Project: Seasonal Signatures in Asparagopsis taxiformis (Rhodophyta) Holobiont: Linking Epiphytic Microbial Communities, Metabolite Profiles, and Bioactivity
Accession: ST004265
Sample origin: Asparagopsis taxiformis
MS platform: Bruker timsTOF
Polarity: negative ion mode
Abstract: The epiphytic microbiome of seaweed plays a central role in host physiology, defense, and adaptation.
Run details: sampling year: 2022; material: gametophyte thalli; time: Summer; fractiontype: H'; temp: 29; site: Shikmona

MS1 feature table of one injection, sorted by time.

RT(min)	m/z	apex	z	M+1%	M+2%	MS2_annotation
8.76	267.2331	4.2e4	1	21	-
8.76	351.2905	1.7e4	1	26	-
8.76	352.3219	1.4e4	-	-	-
8.76	412.3429	1.4e4	-	-	-
8.76	669.4579	6.0e3	-	-	-
8.76	307.1953	5.6e3	-	-	-
8.79	472.3464	2.0e4	1	33	-
8.82	534.3024	7.2e3	-	-	-
8.82	576.4300	5.0e3	-	-	-
8.84	444.2444	8.8e3	-	-	-
8.84	305.2488	8.7e3	-	-	-
8.84	350.3061	4.4e3	-	-	-
8.84	428.3381	4.1e3	-	-	-
8.87	447.3479	7.5e3	-	-	-
8.87	498.3623	6.9e3	-	-	-
8.90	479.3199	1.2e5	1	33	-
8.92	695.4233	5.5e3	-	-	-
8.95	255.2333	2.5e6	1	17	2
8.95	491.3203	1.1e5	1	30	-
8.95	585.5287	4.3e4	1	41	12
8.95	561.4379	6.9e3	-	-	-
8.95	729.6254	6.7e3	1	47	-
8.95	547.4054	6.4e3	-	-	-
8.95	345.0724	5.6e3	-	-	-
8.95	323.2206	4.3e3	-	-	-
8.97	329.2884	6.2e4	1	26	6
9.01	590.4461	2.6e4	1	42	-
9.01	651.4475	8.5e3	1	42	-
9.01	549.3832	7.5e3	1	34	-
9.01	667.4095	6.4e3	-	-	-
9.01	680.3180	4.0e3	1	36	-
9.04	355.3219	1.5e5	1	24	4
9.04	707.4404	2.7e4	1	42	-
9.07	493.3354	1.9e5	1	34	-
9.07	445.2396	1.4e4	1	27	-
9.07	467.2320	4.0e3	-	-	-
9.10	303.2332	4.5e4	1	23	-
9.10	576.4302	5.6e3	-	-	-
9.10	477.3595	5.4e3	-	-	-
9.13	505.3933	4.3e4	1	30	-
9.13	443.2421	2.9e4	-	-	-
9.13	588.4306	1.3e4	1	38	-
9.13	331.2646	9.6e3	-	-	-
9.13	507.3516	3.7e3	-	-	-
9.16	281.2489	9.1e5	1	20	3
9.16	655.4218	1.0e5	1	38	10
9.16	691.3982	2.0e4	-	-	-
9.16	611.5440	1.9e4	1	46	12
9.16	693.3969	8.1e3	-	-	-
9.16	331.0568	8.0e3	-	-	-
9.19	604.4618	3.0e4	1	39	-
9.19	295.2646	1.4e4	1	21	-
9.19	563.3988	1.2e4	1	33	-
9.19	600.4306	1.0e4	-	-	-
9.22	461.3638	2.4e4	1	33	-
9.22	787.4679	1.4e4	1	52	-
9.22	649.4328	1.2e4	1	38	-
9.22	604.4273	8.6e3	1	35	-
9.22	921.3900	7.1e3	-	-	-
9.22	869.5091	6.4e3	1	61	-
9.22	634.4744	5.7e3	-	-	-
9.22	560.4362	5.5e3	-	-	-
9.25	737.4515	1.9e5	1	39	13
9.25	681.2960	1.2e4	-	-	-
9.25	499.3647	3.6e3	-	-	-
9.28	695.3116	2.7e4	1	39	-
9.28	590.4457	2.0e4	-	-	-
9.28	607.4264	8.6e3	1	42	-
9.32	763.4666	6.0e4	1	43	-
9.32	415.3063	1.6e4	-	-	-
9.35	467.2867	3.2e4	1	33	12
9.35	813.4824	2.6e4	1	46	-
9.35	606.4410	1.3e4	-	-	-
9.35	845.3913	6.0e3	1	43	-
9.35	843.3924	5.3e3	1	49	-
9.38	407.2655	1.0e5	1	30	11
9.38	574.4516	2.7e4	1	36	-
9.38	602.4460	1.1e4	1	31	-
9.38	307.2646	8.1e3	1	27	-
9.38	172.9105	5.0e3	-	-	-
9.41	577.4144	3.6e4	1	36	10
9.41	453.2709	2.3e4	1	32	13
9.41	789.4828	2.0e4	1	53	-
9.41	665.4397	2.0e4	1	38	29
9.41	589.4156	3.7e3	-	-	-
9.44	269.2488	2.1e5	1	18	2
9.44	839.4982	1.3e5	1	47	17
9.44	751.4669	1.7e4	-	-	-
9.44	618.4419	8.2e3	1	43	-
9.44	599.5435	6.4e3	1	44	-
9.44	651.4477	5.6e3	1	34	-
9.44	997.4209	5.3e3	1	48	-
9.47	369.3378	4.7e3	-	-	-
9.47	632.4568	3.6e3	1	55	-
9.51	658.2774	1.9e4	1	31	-
9.51	561.4197	1.4e4	-	-	-
9.51	672.2930	1.1e4	1	32	-
9.51	715.4573	4.7e3	1	52	-
9.51	239.0599	4.3e3	-	-	-
9.54	591.4301	1.0e5	1	34	10
9.54	547.4045	2.1e4	1	29	-
9.54	949.4203	1.7e4	1	50	-
9.54	691.4556	1.6e4	1	39	-
9.54	598.4512	1.4e4	-	-	-
9.54	1001.3707	1.4e4	1	45	39
9.54	815.4988	8.9e3	1	48	-
9.54	620.4583	7.3e3	-	-	-
9.54	297.2800	3.8e3	-	-	-
9.57	242.1763	1.4e4	-	-	-	C13H24NO3-
9.57	720.2944	4.2e3	-	-	-
9.60	765.4822	2.1e6	1	42	14
9.60	588.4669	1.1e4	1	31	-
9.60	603.4324	3.6e3	-	-	-
9.63	621.3829	7.8e3	-	-	-
9.63	881.4922	5.9e3	1	44	19
9.63	646.4719	4.8e3	1	42	-
9.66	791.4974	1.7e5	1	45	16
9.66	841.5128	6.1e4	1	45	18
9.66	575.4348	2.8e4	1	39	-
9.66	567.3903	1.3e4	1	38	-
9.66	721.5012	1.3e4	1	50	-
9.66	157.1235	9.9e3	-	-	-
9.69	295.2643	1.1e5	1	20	-
9.69	600.4661	1.6e4	1	40	-
9.69	953.3696	1.1e4	-	-	-
9.69	381.3736	6.4e3	1	33	-
9.72	339.3268	6.6e4	1	25	3
9.72	561.4193	4.8e4	1	30	9
9.72	817.5120	1.0e4	1	43	-
9.72	223.0283	8.6e3	-	-	-
9.72	509.2616	6.6e3	1	47	26
9.72	651.4945	4.3e3	-	-	-
9.72	651.4481	3.6e3	-	-	-
9.76	369.3010	3.0e4	1	25	-
9.76	556.3007	4.3e3	1	37	-
9.76	673.4828	3.6e3	-	-	-
9.79	686.3080	1.8e5	1	29	5
9.79	700.3238	9.3e4	1	30	6
9.79	779.4978	4.0e4	1	43	-
9.79	605.4453	3.2e4	1	40	13
9.79	516.2879	1.5e4	1	31	-
9.79	640.3029	1.2e4	1	33	-
9.79	1003.3850	6.8e3	1	48	47
9.79	476.2756	6.7e3	1	30	-
9.79	496.2818	5.8e3	1	35	-
9.79	405.0367	4.1e3	-	-	-
9.79	680.3178	3.9e3	1	41	-
9.82	672.2929	2.0e4	1	30	-
9.82	616.4616	1.2e4	-	-	-
9.82	391.0210	4.7e3	-	-	-
9.85	658.2770	3.2e4	1	30	-
9.85	809.5071	6.0e3	-	-	-
9.85	639.4952	5.7e3	-	-	-
9.85	488.2569	3.8e3	-	-	-
9.88	575.4350	1.2e5	1	34	10
9.88	589.4515	8.5e3	-	-	-
9.91	283.2643	1.1e6	1	19	2
9.91	693.4710	8.9e4	1	40	11
9.91	613.5595	2.9e4	1	44	-
9.91	757.6561	4.7e3	-	-	-
9.97	793.5134	6.9e5	1	46	15
9.97	383.3530	2.3e4	1	28	-
10.01	769.5001	1.4e4	1	48	-
10.01	466.3417	5.4e3	-	-	-
10.01	479.3740	4.6e3	1	32	-
10.04	819.5289	4.5e4	1	43	-
10.04	309.2802	2.0e4	1	25	-
10.04	630.4771	6.9e3	1	37	-
10.04	619.4233	5.1e3	1	49	-
10.07	719.4865	2.7e4	1	45	-
10.07	561.4545	7.4e3	-	-	-
10.07	656.4924	3.6e3	-	-	-
10.10	367.3582	5.4e4	1	29	4
10.10	589.4505	3.7e4	1	34	10
10.10	653.5107	7.4e3	1	43	-
10.10	807.5290	5.3e3	1	46	-
10.13	429.8298	5.8e3	-	-	-
10.13	665.4631	5.3e3	-	-	-
10.13	441.2628	4.3e3	-	-	-
10.13	651.4471	4.2e3	-	-	-
10.13	313.0784	3.8e3	-	-	-
10.16	408.8242	1.3e4	2	45	-
10.16	507.4053	9.1e3	-	-	-
10.16	745.5019	7.8e3	1	53	-
10.16	686.5041	4.8e3	-	-	-
10.16	351.2033	4.6e3	1	37	-
10.16	538.4476	4.6e3	-	-	-
10.19	451.2931	1.3e4	1	33	-
10.19	377.2950	6.3e3	-	-	-
10.19	720.2954	6.1e3	-	-	-
10.19	832.3237	4.4e3	-	-	-
10.23	707.4870	1.8e4	1	43	-
10.23	575.4716	9.2e3	-	-	-
10.23	405.2863	8.8e3	1	31	-
10.23	451.8428	7.1e3	2	50	-
10.26	421.8326	7.5e3	2	49	-
10.26	395.3896	4.8e3	1	29	-
10.29	515.4143	3.8e4	1	33	-
10.29	311.2959	1.3e4	-	-	-
10.29	430.8377	6.9e3	2	64	-
